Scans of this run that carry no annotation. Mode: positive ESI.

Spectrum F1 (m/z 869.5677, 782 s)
LARGE (above 30% of base peak) at m/z 869.5728.
MEDIUM (10-30%) at m/z 146.1173; 147.1220; 867.5735.
SMALL (below 10%) at m/z 349.2793; 866.6653; 865.6494; 592.2636; 421.3148; 866.6229; 867.6539; 804.6140; 652.4033; 132.0516; 761.6043; 487.2804; 478.3228; 594.2713; 866.5544; 229.1103; 591.3107; 593.2630.

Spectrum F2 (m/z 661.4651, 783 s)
LARGE (above 30% of base peak) at m/z 661.4663.
MEDIUM (10-30%) at m/z 225.0764; 549.3409.
SMALL (below 10%) at m/z 489.3200; 601.4433; 658.5012; 377.1922; 207.0656; 179.0697; 550.3417; 161.0595; 437.2140; 602.4479; 490.3203; 226.0787; 197.0807; 659.5018; 189.0542; 208.0682; 546.3787; 151.0739; 378.1974.

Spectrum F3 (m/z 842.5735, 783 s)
LARGE (above 30% of base peak) at m/z 842.5757.
MEDIUM (10-30%) at m/z 346.1659; 782.5519.
SMALL (below 10%) at m/z 783.5656; 318.1724; 670.4286; 300.1617; 328.1565; 730.4484; 347.1695; 364.1749; 272.1639; 565.2408; 254.1539; 671.4319; 282.1482; 784.5779; 610.4030; 498.2814; 301.1573; 566.2490; 761.6104.

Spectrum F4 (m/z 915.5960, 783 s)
LARGE (above 30% of base peak) at m/z 915.6000; 591.2581; 625.2219; 592.2629; 577.2769; 531.2372.
MEDIUM (10-30%) at m/z 637.3066; 579.2623; 607.2559; 639.2812; 559.2382; 580.2626; 593.1971; 593.2699; 638.3005; 590.2484; 869.5537; 565.2432; 643.2349; 532.2477; 503.2460.
SMALL (below 10%) at m/z 560.2396.

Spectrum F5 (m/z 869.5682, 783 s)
LARGE (above 30% of base peak) at m/z 869.5721; 146.1184.
MEDIUM (10-30%) at m/z 867.5648; 486.2708; 233.1048.
SMALL (below 10%) at m/z 472.2596; 305.1586; 420.2955; 147.1172; 591.2764; 866.6385; 406.2950; 167.1434; 487.2728; 178.0693; 313.2750; 594.2788; 865.5616; 181.0139; 412.2982; 866.5150; 365.1813.

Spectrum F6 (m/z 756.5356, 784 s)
LARGE (above 30% of base peak) at m/z 756.5375; 320.1499.
MEDIUM (10-30%) at m/z 712.3817; 711.3796; 644.4121; 584.3902.
SMALL (below 10%) at m/z 696.5164; 274.1459; 317.1712; 713.3890; 302.1411; 472.2575; 585.3920; 256.1326; 292.1548; 122.0953; 321.1525; 645.4300; 698.5231; 697.5227; 246.1498; 473.2753.

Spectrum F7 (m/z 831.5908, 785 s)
LARGE (above 30% of base peak) at m/z 831.5934.
MEDIUM (10-30%) at m/z 829.5939; 661.4629; 277.1069; 720.4683; 295.1135; 828.5825.
SMALL (below 10%) at m/z 719.4734; 233.1239; 231.0997; 239.9804; 450.1542; 296.1223; 267.0901; 717.4988; 549.3345; 221.0842; 225.0716; 607.4908; 285.1024; 532.3624; 334.1646.

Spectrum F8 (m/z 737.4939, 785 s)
LARGE (above 30% of base peak) at m/z 737.4972.
MEDIUM (10-30%) at m/z 188.0526; 511.2628; 575.4255; 735.4871; 705.4704; 627.4583; 659.4835; 698.4448; 576.4296; 682.4995; 628.4514; 512.2725; 225.0767; 354.2439; 468.3323; 251.0882; 433.2496; 451.2671; 207.0622.
SMALL (below 10%) at m/z 320.1449; 733.5351.

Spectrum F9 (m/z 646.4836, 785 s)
LARGE (above 30% of base peak) at m/z 390.2472.
MEDIUM (10-30%) at m/z 391.2515; 392.2526; 358.2191.
SMALL (below 10%) at m/z 373.2416; 372.2323; 393.2451; 119.0833; 646.4786; 644.4812; 589.2960; 535.3585; 278.9301; 432.1667; 388.2261; 536.3239; 129.0693; 373.2093; 224.1036; 141.0398; 183.1176; 211.0617.

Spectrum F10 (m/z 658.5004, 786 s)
LARGE (above 30% of base peak) at m/z 658.5020; 225.0765; 601.4439; 489.3188.
MEDIUM (10-30%) at m/z 207.0651; 546.3773; 161.0594; 549.3411; 179.0699; 377.1943; 602.4430; 547.3810; 434.2521.
SMALL (below 10%) at m/z 550.3417; 656.4916; 226.0789; 189.0548; 243.0882; 467.3392; 490.3212; 355.2149; 208.0670.

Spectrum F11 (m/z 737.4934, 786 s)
LARGE (above 30% of base peak) at m/z 737.4946.
MEDIUM (10-30%) at m/z 188.0516; 627.4500; 320.1497; 705.4664; 354.2432; 706.4689; 511.2640; 384.2043; 575.4277; 735.4780.
SMALL (below 10%) at m/z 368.2609; 292.1602; 225.0771; 628.4688; 470.2379; 391.2808; 433.2531; 419.2347; 707.4636; 466.2975; 599.4553.

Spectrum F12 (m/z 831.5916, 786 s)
LARGE (above 30% of base peak) at m/z 831.5944.
MEDIUM (10-30%) at m/z 719.4750; 829.5974; 295.1194.
SMALL (below 10%) at m/z 661.4627; 221.0819; 828.6067; 267.0823; 720.4727; 221.9661; 249.1080; 721.4978; 311.2961; 829.3924; 450.1559; 389.2422; 662.4592; 419.3225; 773.5884; 508.3148; 647.3994; 671.5037.

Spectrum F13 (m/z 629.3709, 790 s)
LARGE (above 30% of base peak) at m/z 629.3739.
MEDIUM (10-30%) at m/z 613.2252; 627.4937.
SMALL (below 10%) at m/z 171.1139; 308.3059; 340.3575; 626.6335; 312.3051; 618.4302; 609.4044.

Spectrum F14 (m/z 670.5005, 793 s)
LARGE (above 30% of base peak) at m/z 670.5037; 558.3801.
MEDIUM (10-30%) at m/z 446.2486; 390.2467; 559.3856.
SMALL (below 10%) at m/z 428.2349; 334.1357; 177.0893; 265.1754; 429.2411; 569.4191; 189.0570; 396.3596; 560.3808; 93.0769; 447.2543; 668.4699; 497.3758; 297.1965; 391.2546; 409.2895; 629.3899.

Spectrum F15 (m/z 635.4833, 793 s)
LARGE (above 30% of base peak) at m/z 635.4850.
MEDIUM (10-30%) at m/z 633.4217; 354.2328; 593.4368.
SMALL (below 10%) at m/z 180.1298; 271.1500; 221.2031; 353.2257; 633.5887; 617.3626.

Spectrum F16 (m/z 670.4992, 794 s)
LARGE (above 30% of base peak) at m/z 670.5015.
MEDIUM (10-30%) at m/z 558.3789; 446.2502; 559.3768; 447.2511; 402.2068.
SMALL (below 10%) at m/z 668.4790; 428.2371; 334.1183; 316.1354; 668.6690; 560.3739; 352.1729.

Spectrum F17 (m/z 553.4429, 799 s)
LARGE (above 30% of base peak) at m/z 550.6268; 181.0505; 551.6323; 199.0597.
MEDIUM (10-30%) at m/z 153.0514; 200.0655; 109.0647; 551.2726; 298.3524.
SMALL (below 10%) at m/z 246.1848; 311.1814; 165.1721; 157.1090; 176.8797; 110.0704; 134.0947; 154.0567; 460.3689.

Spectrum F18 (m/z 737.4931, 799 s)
LARGE (above 30% of base peak) at m/z 737.4949; 368.2607; 354.2441.
MEDIUM (10-30%) at m/z 627.4609; 705.4682; 511.2757; 735.4807; 734.5817; 470.2346; 628.4547; 433.2548; 706.4693.
SMALL (below 10%) at m/z 735.5450; 355.2549; 384.1832; 500.3823; 330.2405; 735.6311; 356.2581; 719.4808; 659.4821; 409.2723.

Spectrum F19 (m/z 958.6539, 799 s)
LARGE (above 30% of base peak) at m/z 958.6601; 956.6337; 349.1310; 321.1339.
MEDIUM (10-30%) at m/z 901.6033; 406.1894; 303.1223; 367.1444; 257.1320; 331.1135; 847.5472; 869.5681; 786.5238; 898.6328; 896.6282; 954.6924; 446.1741; 388.1659; 676.3577; 725.5082; 955.6012; 285.1111.

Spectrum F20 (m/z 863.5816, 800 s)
LARGE (above 30% of base peak) at m/z 861.5702; 863.5830.
MEDIUM (10-30%) at m/z 311.1126; 801.5489; 351.1092; 333.0974; 587.2258; 219.0976; 312.1176; 803.5557; 352.1118; 293.1009; 334.1011; 743.5383; 265.1149; 287.0948; 407.1705; 691.4578; 751.4427; 275.0924; 860.5906; 804.5630.

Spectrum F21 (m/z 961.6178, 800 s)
LARGE (above 30% of base peak) at m/z 959.6641; 961.6241; 958.6546.
MEDIUM (10-30%) at m/z 349.1282; 901.6032; 367.1333; 898.6412; 957.6572; 321.1343; 257.1173; 304.1212; 351.1368; 405.1806; 902.6023; 423.1931.
SMALL (below 10%) at m/z 313.1037; 331.1071; 339.0980; 841.5894; 903.6241; 301.1347; 308.1535.

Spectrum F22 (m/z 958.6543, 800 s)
LARGE (above 30% of base peak) at m/z 958.6578; 956.6464.
MEDIUM (10-30%) at m/z 349.1301; 350.1324; 303.1246; 406.1788; 898.6365; 785.5075; 388.1802; 331.1225; 423.1872; 901.5977; 377.1949; 902.6059; 287.1237; 367.1392; 389.1776; 674.3810.
SMALL (below 10%) at m/z 332.1792; 899.6352; 368.1465; 605.2918.

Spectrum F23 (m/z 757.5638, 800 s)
LARGE (above 30% of base peak) at m/z 757.5668.
MEDIUM (10-30%) at m/z 281.0546; 149.0438; 432.2418; 515.3804; 755.5670; 359.0233.
SMALL (below 10%) at m/z 299.0671; 360.0329; 300.0634; 504.1126; 355.0754; 543.3748; 239.0947; 257.1290; 646.4471; 477.3178; 753.6868; 415.0519; 148.0683; 225.0424; 431.2466.

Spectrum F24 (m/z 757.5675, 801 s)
LARGE (above 30% of base peak) at m/z 757.5676.
MEDIUM (10-30%) at m/z 645.4371; 431.2479; 432.2386; 647.4562; 515.3825.
SMALL (below 10%) at m/z 516.3784; 299.0604; 533.3204; 646.4544; 149.0449; 300.0574; 503.1058; 317.1698; 370.2548; 544.3619; 371.0999; 622.4239; 355.0747; 160.0995; 368.2560; 209.0338.

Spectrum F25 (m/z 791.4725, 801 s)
LARGE (above 30% of base peak) at m/z 791.4710; 593.2729.
MEDIUM (10-30%) at m/z 533.2502; 594.2776; 789.5510; 535.2567; 408.1566; 592.2756; 788.6281; 534.2556; 311.2683; 517.2598; 773.4657; 787.6265.
SMALL (below 10%) at m/z 759.4520; 412.6941; 732.4616; 386.3849; 595.2866; 731.4439; 146.1140; 787.4486.

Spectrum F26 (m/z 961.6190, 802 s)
LARGE (above 30% of base peak) at m/z 961.6221; 958.6587; 959.6630.
MEDIUM (10-30%) at m/z 349.1294; 303.1218; 367.1371.
SMALL (below 10%) at m/z 901.5959; 331.1162; 285.1068; 321.1335; 406.1841; 350.1319; 902.6051; 313.1050; 957.6415; 239.1075; 267.1100; 131.0525; 388.1804; 351.1270; 898.6305; 423.1970.

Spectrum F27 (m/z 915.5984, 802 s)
LARGE (above 30% of base peak) at m/z 625.2192; 915.6027; 643.2327; 591.2618; 593.1898.
MEDIUM (10-30%) at m/z 903.5113; 531.2305; 592.2596; 565.2049; 913.6042; 577.2674; 626.2469; 642.2226.
SMALL (below 10%) at m/z 559.2321; 196.0884; 599.2294; 644.2398; 99.1297; 639.2822; 582.2053; 901.5685; 631.5090.

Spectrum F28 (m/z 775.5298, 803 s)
LARGE (above 30% of base peak) at m/z 775.5337; 354.2457.
MEDIUM (10-30%) at m/z 355.2492; 356.2447; 663.4096; 772.5464.
SMALL (below 10%) at m/z 551.2858; 771.5417; 335.2249; 119.0191; 665.4142; 773.4453; 370.2623; 773.5339; 772.6196; 173.1514; 773.5855; 715.5111; 265.0705; 520.3751; 357.2441; 533.2711.

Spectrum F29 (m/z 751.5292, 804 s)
LARGE (above 30% of base peak) at m/z 751.5312.
MEDIUM (10-30%) at m/z 709.3779; 711.3810; 749.6151; 710.3862; 712.3965; 497.3044; 748.5999; 370.2789.
SMALL (below 10%) at m/z 219.0640; 352.2259; 495.2963; 313.2613; 127.0402; 356.2628; 617.3688; 748.8680; 498.3167; 494.1560; 398.2323; 748.5380; 749.5136.

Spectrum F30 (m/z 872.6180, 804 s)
LARGE (above 30% of base peak) at m/z 872.6187.
MEDIUM (10-30%) at m/z 870.6060; 323.1122; 305.0943; 703.4312; 761.5259; 815.5603.
SMALL (below 10%) at m/z 324.1183; 374.1920; 596.2930; 700.4802; 812.5920; 549.2545; 759.4780; 225.1391; 592.2834; 305.1480; 402.2208; 763.4495; 275.1827; 470.2643; 657.4019.

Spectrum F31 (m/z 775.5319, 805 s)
LARGE (above 30% of base peak) at m/z 775.5336.
MEDIUM (10-30%) at m/z 354.2493; 663.4091; 267.0863; 355.2524.
SMALL (below 10%) at m/z 285.0984; 664.4100; 203.0675; 551.2848; 715.5033; 268.0968; 773.5999; 221.0810; 335.2174; 717.5222; 207.1336; 239.0921; 771.5234; 313.2087; 589.3389; 175.0727; 286.1055.

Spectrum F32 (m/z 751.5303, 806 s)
LARGE (above 30% of base peak) at m/z 751.5333.
SMALL (below 10%) at m/z 497.3064; 748.5970; 749.5140; 710.3876; 382.1987; 356.2605; 495.2919; 712.3724; 709.3907; 498.3151; 711.3745; 396.2344; 398.2145; 233.0764; 237.2157; 499.3203; 524.3353; 496.3050; 516.4477; 382.2740; 469.2785.

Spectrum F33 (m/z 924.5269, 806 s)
LARGE (above 30% of base peak) at m/z 921.5312; 625.2209; 643.2326; 922.5365; 626.2225; 627.2215; 645.2332; 924.5317; 644.2355; 628.2167.
MEDIUM (10-30%) at m/z 642.2236; 583.2115; 565.1997; 582.2019; 584.2122; 646.2297; 593.1902; 922.0151; 607.2538; 903.5224; 585.2106.
SMALL (below 10%) at m/z 555.1939.

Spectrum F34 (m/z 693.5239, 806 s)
LARGE (above 30% of base peak) at m/z 693.5255.
MEDIUM (10-30%) at m/z 691.4585; 408.1980; 690.5206.
SMALL (below 10%) at m/z 311.2939; 679.5538; 411.2673; 354.2498; 690.6341; 295.1884; 188.0509; 663.4064; 690.4280; 353.2291.

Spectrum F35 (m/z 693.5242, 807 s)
LARGE (above 30% of base peak) at m/z 693.5266.
MEDIUM (10-30%) at m/z 691.4515; 408.1955; 354.2474; 691.3610.
SMALL (below 10%) at m/z 411.2750; 690.4409; 690.5217; 581.3572; 330.7327; 689.7272; 409.1911; 690.5721; 340.2293; 690.3770; 645.4565; 664.4335; 353.2243; 188.0508; 355.2613.

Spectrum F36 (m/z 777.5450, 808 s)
LARGE (above 30% of base peak) at m/z 777.5479; 775.5319.
MEDIUM (10-30%) at m/z 663.4063; 221.0814; 285.1006; 265.0682; 775.6523; 267.0836; 165.0907.
SMALL (below 10%) at m/z 773.6002; 665.4227; 605.4025; 503.3330; 391.2853; 775.7085; 247.0600; 775.4152; 268.0888; 493.2903; 773.6672; 335.2325; 565.4349.

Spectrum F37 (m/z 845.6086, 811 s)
LARGE (above 30% of base peak) at m/z 845.6119; 843.6079; 503.2415.
MEDIUM (10-30%) at m/z 565.2462; 843.5504; 842.6540; 566.2498; 673.4646; 784.5788; 235.0999; 785.5965; 279.0872; 733.4840; 674.4522.
SMALL (below 10%) at m/z 567.2492; 504.2496; 777.5355; 783.5786; 297.0963; 761.6018; 567.2917; 734.4850.

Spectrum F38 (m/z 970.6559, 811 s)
LARGE (above 30% of base peak) at m/z 970.6626.
MEDIUM (10-30%) at m/z 910.6465; 418.1875; 419.1891; 967.5518.
SMALL (below 10%) at m/z 968.6978; 217.1011; 354.1684; 372.1824; 643.2213; 912.6458; 146.1251; 373.1744; 400.1820; 967.4639; 968.5403; 351.1016; 913.6953; 364.1542; 911.6339; 967.6934; 147.1161.

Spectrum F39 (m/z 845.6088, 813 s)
LARGE (above 30% of base peak) at m/z 845.6151.
MEDIUM (10-30%) at m/z 842.6546; 565.2462; 843.6607; 843.5831; 279.0849; 785.6068; 734.5005.
SMALL (below 10%) at m/z 503.2427; 297.0975; 189.0893; 566.2552; 733.4848; 504.2462; 781.5772; 783.5809; 786.5905; 561.3424; 305.1691; 534.2572; 673.4683; 566.2811.

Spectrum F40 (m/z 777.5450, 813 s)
LARGE (above 30% of base peak) at m/z 777.5537; 775.5383; 267.0889.
MEDIUM (10-30%) at m/z 665.4227; 221.0811; 497.3109; 313.2699; 525.3393; 250.0763; 663.4031; 477.2150; 664.4174; 748.9290; 774.6452; 249.0767; 268.0901; 453.6630.
SMALL (below 10%) at m/z 521.2999; 774.5803; 239.0943; 247.0607; 267.1855.

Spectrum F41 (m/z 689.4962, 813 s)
LARGE (above 30% of base peak) at m/z 689.5014; 687.5211.
MEDIUM (10-30%) at m/z 686.5437; 577.3718; 687.4513; 152.0504; 465.2506; 353.1160; 354.2473.
SMALL (below 10%) at m/z 685.5186; 591.4521; 686.3543; 686.4582; 123.1191; 578.3819; 517.3550; 169.1687; 645.4717; 590.4688; 687.6281; 613.4367.

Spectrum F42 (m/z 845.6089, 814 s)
LARGE (above 30% of base peak) at m/z 845.6107.
MEDIUM (10-30%) at m/z 279.0858; 297.0964; 842.6494; 503.2466.
SMALL (below 10%) at m/z 733.4838; 843.6487; 235.0968; 786.5928; 785.5871; 673.4644; 843.5704; 565.2515; 674.4644; 734.5026; 566.2479; 781.5831; 305.1706; 561.3379; 465.1722; 207.0995; 787.6100.

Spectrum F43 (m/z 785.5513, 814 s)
LARGE (above 30% of base peak) at m/z 354.2459; 368.2613; 785.5521; 355.2495; 781.5754.
MEDIUM (10-30%) at m/z 369.2628; 782.5854; 783.5895; 279.0834; 497.3073; 356.2487; 677.4214; 370.2589.
SMALL (below 10%) at m/z 678.4390; 236.2330; 674.4575; 525.3396; 783.5161; 781.6516; 729.5246; 354.1802; 730.4944.

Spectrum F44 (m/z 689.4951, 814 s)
LARGE (above 30% of base peak) at m/z 689.4985.
MEDIUM (10-30%) at m/z 687.5109; 577.3727; 578.3710.
SMALL (below 10%) at m/z 465.2503; 418.1721; 390.2458; 591.4677; 686.5472; 687.4448; 685.6161; 686.2255; 240.0632; 304.9149; 415.8108; 685.5338; 466.2617; 314.2798; 686.4826; 687.3641; 543.3707; 627.5194.

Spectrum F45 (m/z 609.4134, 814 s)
LARGE (above 30% of base peak) at m/z 609.4150.
MEDIUM (10-30%) at m/z 354.2432.
SMALL (below 10%) at m/z 607.3871; 196.0271; 605.3938; 607.2773; 369.2026; 408.2726; 236.2344; 590.4501; 355.2483; 606.4222.

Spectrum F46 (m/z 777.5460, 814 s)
LARGE (above 30% of base peak) at m/z 267.0899; 777.5507; 497.3064; 775.5403; 774.6772; 775.4781.
MEDIUM (10-30%) at m/z 774.5652; 341.3024; 549.3264; 223.1155; 775.4142; 195.1050; 773.5882; 663.4053; 775.6414; 285.0952; 221.0813; 498.3163; 239.2408; 249.0731; 579.5379; 774.4674.

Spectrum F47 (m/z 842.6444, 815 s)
LARGE (above 30% of base peak) at m/z 785.5932; 279.0867; 842.6483; 673.4654; 297.0987; 280.0852; 565.2456; 261.0754; 251.0923; 564.2704; 674.4676.
MEDIUM (10-30%) at m/z 730.5237; 235.0963; 521.2574; 733.4908; 217.0831; 787.6141; 786.5906; 562.3424; 409.2231; 561.3477; 569.2634.

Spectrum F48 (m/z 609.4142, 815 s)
LARGE (above 30% of base peak) at m/z 609.4149.
MEDIUM (10-30%) at m/z 354.2459.
SMALL (below 10%) at m/z 355.2449; 119.0135; 369.2027; 240.0752; 356.2413; 442.2357; 590.4683; 607.7075; 340.3191; 441.2213; 606.3683.

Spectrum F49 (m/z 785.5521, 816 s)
LARGE (above 30% of base peak) at m/z 354.2451; 368.2616; 785.5542; 369.2651.
MEDIUM (10-30%) at m/z 355.2462; 782.5814; 781.5813; 279.0840; 677.4230; 783.5845.
SMALL (below 10%) at m/z 370.2605; 235.0984; 356.2437; 497.3071; 133.0296; 565.2870; 505.2676; 294.2228; 498.3056; 340.2281; 236.2358; 562.3174.

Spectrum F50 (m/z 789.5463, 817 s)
LARGE (above 30% of base peak) at m/z 789.5475.
MEDIUM (10-30%) at m/z 368.2604; 354.2443; 786.5836; 279.0855; 677.4227; 369.2636; 729.5302; 355.2491; 787.5866.
SMALL (below 10%) at m/z 730.5288; 617.3989; 235.0950; 678.4301; 207.1008; 674.4665; 356.2464; 675.4614; 280.0897; 370.2613; 618.4081; 565.3016.

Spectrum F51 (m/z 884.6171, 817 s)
LARGE (above 30% of base peak) at m/z 884.6198; 374.1550.
MEDIUM (10-30%) at m/z 825.5895; 781.5771; 549.2584; 302.1690; 122.0969; 769.5710.
SMALL (below 10%) at m/z 882.5693; 610.2750; 608.2792; 881.5701; 118.1253; 550.2429; 713.4803; 880.5789; 392.1702; 609.2625; 592.2758; 328.1598; 337.1307; 633.3085.

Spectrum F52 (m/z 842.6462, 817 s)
LARGE (above 30% of base peak) at m/z 842.6487; 279.0858; 785.5885; 297.0968; 733.4810; 840.6194.
MEDIUM (10-30%) at m/z 217.0844; 207.1017; 565.2769; 673.4623; 251.0930; 786.5878; 235.0943; 280.0873; 734.4921; 561.3373; 566.2778; 233.0762; 761.6000; 783.5789; 261.0743; 616.3771.

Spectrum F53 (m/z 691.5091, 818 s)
LARGE (above 30% of base peak) at m/z 691.5120; 689.4981.
MEDIUM (10-30%) at m/z 579.3871; 577.3746.
SMALL (below 10%) at m/z 580.3923; 581.3891; 467.2605; 688.5252; 465.2532; 468.2570; 188.0508; 306.1738; 578.3867; 688.6407; 339.2795; 394.2421; 601.4669; 191.0982; 654.4287; 408.2566; 689.2976; 687.4914.

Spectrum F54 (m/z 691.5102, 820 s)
LARGE (above 30% of base peak) at m/z 691.5152.
MEDIUM (10-30%) at m/z 689.5018; 579.3923; 577.3724.
SMALL (below 10%) at m/z 580.3943; 578.3762; 467.2609; 449.2534; 466.2576; 465.2458; 354.2468; 440.1354; 688.5798; 636.4738; 219.0984; 468.2545; 340.2399; 337.1318; 441.3313; 447.2312; 579.4849.

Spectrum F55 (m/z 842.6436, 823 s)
LARGE (above 30% of base peak) at m/z 842.6468; 279.0861; 297.1010; 733.4901; 839.6330; 785.5902; 251.0903; 840.6322; 673.4677.
MEDIUM (10-30%) at m/z 235.0912; 207.1038; 839.6739; 786.5946; 217.0835; 783.5857; 464.1618; 317.1743; 730.5273; 651.4868; 233.0782; 784.5988; 839.4816.

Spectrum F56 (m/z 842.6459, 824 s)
LARGE (above 30% of base peak) at m/z 279.0846; 842.6447; 297.0967; 785.5829; 733.4807; 207.0970.
MEDIUM (10-30%) at m/z 217.0852; 233.0863; 235.0955; 674.4614; 786.5887; 840.6121; 840.6931; 280.0913; 523.4731; 261.0759; 409.2180; 298.1006; 838.5500; 251.0991; 503.2405; 561.3356.

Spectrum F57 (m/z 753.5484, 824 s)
LARGE (above 30% of base peak) at m/z 753.5451; 368.2595; 751.5074.
MEDIUM (10-30%) at m/z 751.5662; 711.3762; 369.2570; 710.3818; 660.4786; 709.3839; 433.2619; 750.6532.
SMALL (below 10%) at m/z 712.3685; 356.2595; 368.3132; 305.1854; 431.2423; 432.2213; 645.4450; 533.3063; 709.5273; 294.2216; 469.3071.

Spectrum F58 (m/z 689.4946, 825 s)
LARGE (above 30% of base peak) at m/z 689.4941; 577.3672; 578.3747.
MEDIUM (10-30%) at m/z 465.2411; 579.3836; 467.2583; 466.2515.
SMALL (below 10%) at m/z 409.1885; 580.3795; 687.4874; 447.2334; 686.5010; 634.4474; 687.6037; 459.3096; 229.1096; 686.5580; 463.2973; 241.0699; 353.1162; 448.2361.

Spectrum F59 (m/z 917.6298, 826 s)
LARGE (above 30% of base peak) at m/z 643.2307; 625.2175; 583.2054; 644.2359; 917.6380; 626.2173.
MEDIUM (10-30%) at m/z 642.2266; 146.1168; 582.2028; 915.7014; 627.2156; 584.2101; 645.2271.
SMALL (below 10%) at m/z 565.1959; 585.2147; 628.1980; 259.0950; 612.2001; 389.7610; 755.3666; 914.7267; 594.1925.

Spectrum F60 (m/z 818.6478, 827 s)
LARGE (above 30% of base peak) at m/z 536.2762; 535.2672; 814.5704; 818.6481; 537.2806; 815.5798.
MEDIUM (10-30%) at m/z 392.2854; 534.2624; 352.2340; 354.2465; 815.0674; 662.5406; 550.4048; 816.5849; 706.5250; 538.2805; 816.7043; 207.0951; 355.2480; 244.1318.
SMALL (below 10%) at m/z 551.4092; 753.5550.

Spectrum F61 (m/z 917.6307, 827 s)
LARGE (above 30% of base peak) at m/z 643.2309; 625.2217; 583.2111; 917.6319; 642.2334.
MEDIUM (10-30%) at m/z 644.2421; 645.2320; 627.2183; 582.2010; 594.2028; 146.1188; 503.2490; 537.2240; 913.7255; 915.7179; 626.2306.
SMALL (below 10%) at m/z 593.1936; 538.2231; 351.1186; 914.6516; 566.2040; 351.7116.

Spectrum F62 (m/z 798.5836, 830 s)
LARGE (above 30% of base peak) at m/z 798.5820.
MEDIUM (10-30%) at m/z 687.4666; 686.4641.
SMALL (below 10%) at m/z 400.2240; 574.3333; 796.4911; 660.9390; 632.4312; 400.3036; 777.5898; 338.2720; 422.2684; 575.3376; 629.4624; 389.3573; 462.2127; 796.6259; 795.5627; 691.5564.

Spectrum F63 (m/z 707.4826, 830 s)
LARGE (above 30% of base peak) at m/z 354.2461; 355.2466.
MEDIUM (10-30%) at m/z 707.4835; 548.4499; 703.5087; 704.5157; 705.4680; 479.2632; 630.4744.
SMALL (below 10%) at m/z 549.4504; 357.2513; 595.4147; 356.2501; 279.1965; 119.0167; 629.4672; 279.0818; 367.1356; 277.1696; 704.6183; 294.2199; 594.3975.

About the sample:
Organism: Cyanobacteria
MS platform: maXis
Preparation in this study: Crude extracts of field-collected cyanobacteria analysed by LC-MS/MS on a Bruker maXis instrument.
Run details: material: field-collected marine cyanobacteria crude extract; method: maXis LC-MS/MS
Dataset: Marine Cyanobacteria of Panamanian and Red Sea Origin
